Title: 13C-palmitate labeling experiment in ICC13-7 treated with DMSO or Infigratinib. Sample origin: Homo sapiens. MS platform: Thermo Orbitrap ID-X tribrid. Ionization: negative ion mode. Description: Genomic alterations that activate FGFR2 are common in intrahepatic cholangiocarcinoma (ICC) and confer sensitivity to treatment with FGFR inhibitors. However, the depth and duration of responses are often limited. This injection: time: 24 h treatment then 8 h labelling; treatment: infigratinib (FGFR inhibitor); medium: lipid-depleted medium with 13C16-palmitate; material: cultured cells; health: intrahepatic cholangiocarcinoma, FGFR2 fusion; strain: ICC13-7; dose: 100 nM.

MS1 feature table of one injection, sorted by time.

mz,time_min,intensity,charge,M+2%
115.076,4.29,2.8e5,-,-
236.087,4.29,1.4e5,-,-
157.123,4.29,9.9e4,-,-
141.924,4.31,1.8e5,-,-
76.970,4.33,1.5e6,-,-
115.040,4.33,1.3e6,1,-
147.066,4.33,1.8e5,-,-
175.043,4.34,1.3e6,-,-
134.895,4.34,3.9e5,1,-
126.905,4.34,3.3e5,-,-
115.004,4.34,3.1e5,-,-
161.914,4.34,2.5e5,-,-
117.929,4.34,2.3e5,-,-
141.924,4.34,2.2e5,-,-
194.906,4.34,1.5e5,-,-
186.114,4.34,1.2e5,-,-
131.071,4.34,8.7e4,-,-
146.966,4.34,8.3e4,-,-
85.030,4.37,4.7e5,-,-
134.895,4.38,2.3e5,1,-
119.071,4.38,1.8e5,-,-
127.076,4.38,1.7e5,-,-
156.052,4.38,9.0e4,2,-
212.075,4.41,8.1e5,1,-
147.066,4.41,1.5e5,-,-
157.123,4.41,1.1e5,-,-
123.989,4.41,1.1e5,-,-
166.018,4.42,1.2e5,1,9
76.970,4.44,1.4e6,-,-
325.184,4.44,2.9e5,-,-
134.047,4.44,2.8e5,-,-
190.054,4.44,1.4e5,1,42
312.172,4.44,1.2e5,-,-
75.009,4.44,8.6e4,-,-
194.906,4.46,1.5e5,-,-
119.071,4.46,1.2e5,-,-
186.114,4.48,2.6e5,1,-
123.989,4.48,1.2e5,-,-
175.043,4.49,1.2e6,1,6
176.043,4.49,1.1e5,-,-
134.047,4.52,3.0e5,-,-
94.981,4.52,8.8e4,-,-
161.914,4.53,3.7e5,-,-
103.040,4.55,3.4e5,-,-
121.029,4.55,3.1e5,-,-
126.905,4.55,9.6e4,-,-
175.043,4.57,1.4e6,1,5
116.929,4.57,1.1e6,-,-
116.043,4.57,1.7e5,-,-
166.018,4.57,1.2e5,-,-
122.976,4.57,8.4e4,-,-
87.009,4.59,5.3e5,-,-
186.114,4.59,1.6e5,-,-
147.066,4.59,1.0e5,-,-
127.076,4.60,8.4e4,-,-
89.024,4.63,1.9e5,-,-
71.050,4.63,8.9e4,-,-
161.914,4.64,3.7e5,-,-
141.924,4.64,1.8e5,-,-
117.929,4.64,1.1e5,-,-
87.009,4.67,5.2e5,-,-
134.895,4.67,2.9e5,-,-
175.043,4.68,1.2e6,-,-
116.929,4.68,9.5e5,-,-
121.029,4.68,2.4e5,-,-
146.966,4.68,1.4e5,-,-
76.970,4.70,1.3e6,-,-
161.914,4.72,5.3e5,-,-
146.966,4.72,1.8e5,-,-
154.037,4.72,8.5e4,1,-
123.989,4.74,1.3e5,-,-
312.172,4.74,1.3e5,-,-
178.051,4.74,9.5e4,-,-
175.043,4.75,1.3e6,-,-
116.928,4.75,9.4e5,-,-
161.914,4.75,3.9e5,-,-
121.029,4.75,2.0e5,1,-
175.043,4.79,1.3e6,-,-
127.076,4.79,1.4e5,-,-
147.066,4.79,8.4e4,-,-
161.914,4.82,4.6e5,-,-
121.030,4.82,2.3e5,-,-
274.060,4.82,1.0e5,-,-
89.024,4.85,4.1e5,-,-
177.032,4.85,9.0e4,1,39
145.051,4.87,1.0e5,-,-
76.970,4.89,1.5e6,-,-
207.069,4.89,3.3e5,-,-
103.040,4.89,2.7e5,-,-
122.976,4.89,1.4e5,-,-
213.078,4.89,9.6e4,-,-
175.043,4.90,1.6e6,-,-
134.895,4.90,3.4e5,-,-
194.906,4.90,1.6e5,-,-
147.066,4.90,1.5e5,-,-
122.976,4.90,8.2e4,-,-
193.054,4.93,1.6e5,1,-
71.014,4.93,1.0e5,-,-
131.071,4.94,2.2e5,-,-
111.020,4.94,1.9e5,-,-
176.043,4.94,1.3e5,-,-
161.914,4.94,1.2e5,-,-
73.030,4.97,5.3e5,1,-
116.928,4.98,1.3e6,-,-
111.020,4.98,1.4e5,-,-
131.071,4.98,1.3e5,-,-
176.043,5.00,1.4e5,-,-
96.977,5.00,9.5e4,-,-
175.043,5.02,1.7e6,1,5
116.929,5.02,1.4e6,-,-
134.895,5.02,3.7e5,-,-
76.970,5.04,1.6e6,-,-
199.170,5.04,8.7e4,-,-
175.043,5.05,1.7e6,1,5
194.906,5.05,2.3e5,-,-
131.072,5.05,1.9e5,-,-
145.051,5.05,1.3e5,-,-
76.970,5.08,1.7e6,-,-
117.929,5.08,2.7e5,1,-
193.054,5.08,1.5e5,-,-
76.970,5.11,1.7e6,-,-
207.069,5.11,4.6e5,-,-
177.040,5.11,9.7e4,-,-
122.976,5.13,1.3e5,-,-
131.071,5.15,3.7e5,-,-
233.046,5.15,1.1e5,-,-
103.040,5.17,7.5e5,-,-
129.019,5.17,1.2e5,-,-
89.025,5.19,1.2e6,-,-
127.076,5.19,2.6e5,1,-
121.029,5.19,1.6e5,-,-
99.926,5.19,1.3e5,-,-
175.043,5.20,1.7e6,-,-
116.928,5.20,1.6e6,1,-
103.040,5.20,4.7e5,-,-
134.895,5.20,2.9e5,-,-
141.924,5.20,1.8e5,-,-
87.009,5.23,3.9e5,-,-
193.054,5.23,1.4e5,-,-
96.977,5.23,1.1e5,-,-
143.108,5.23,1.1e5,-,-
111.020,5.24,4.8e5,1,-
134.895,5.24,4.6e5,-,-
131.071,5.24,4.0e5,1,-
194.906,5.24,2.0e5,-,-
141.924,5.24,1.9e5,-,-
117.929,5.26,3.2e5,-,-
115.004,5.26,2.9e5,-,-
129.019,5.28,1.3e5,-,-
169.098,5.28,9.4e4,-,-
122.976,5.30,2.9e5,-,-
194.906,5.30,1.8e5,-,-
147.066,5.30,1.8e5,-,-
175.043,5.31,1.7e6,-,-
149.044,5.31,1.2e5,-,-
157.051,5.31,1.1e5,1,-
103.040,5.34,1.1e6,-,-
297.153,5.34,5.7e5,1,-
325.184,5.34,4.6e5,1,5
127.076,5.34,2.5e5,-,-
134.895,5.35,3.0e5,-,-
180.058,5.35,1.6e5,-,-
103.040,5.38,1.3e6,-,-
311.169,5.38,1.2e6,1,4
87.009,5.38,5.4e5,-,-
111.020,5.38,4.8e5,-,-
289.119,5.38,2.5e5,-,-
149.044,5.38,2.0e5,-,-
194.906,5.38,1.7e5,-,-
176.043,5.38,1.7e5,-,-
190.054,5.38,1.4e5,1,10
157.123,5.38,1.1e5,-,-
177.040,5.38,1.1e5,-,-
157.051,5.38,1.0e5,-,-
213.078,5.38,8.6e4,-,-
131.071,5.39,3.4e5,-,-
122.976,5.39,3.3e5,1,-
117.929,5.39,3.2e5,-,-
180.034,5.39,1.2e5,-,-
193.054,5.41,1.5e5,1,-
81.046,5.41,8.5e4,-,-
175.043,5.43,1.7e6,-,-
166.018,5.43,3.9e5,-,-
207.070,5.45,7.5e5,-,-
186.114,5.45,2.9e5,1,-
526.165,5.45,1.4e5,-,-
197.028,5.46,1.4e5,2,-
149.044,5.49,1.7e5,-,-
71.014,5.49,1.6e5,-,-
173.082,5.49,9.8e4,-,-
180.058,5.50,3.2e5,-,-
130.051,5.50,2.8e5,-,-
103.040,5.52,1.3e6,1,1
192.049,5.52,4.1e5,-,-
127.076,5.52,2.2e5,-,-
249.055,5.52,2.1e5,-,-
113.061,5.52,9.1e4,1,-
175.043,5.54,1.5e6,-,-
134.895,5.54,4.7e5,-,-
191.028,5.54,2.9e5,2,-
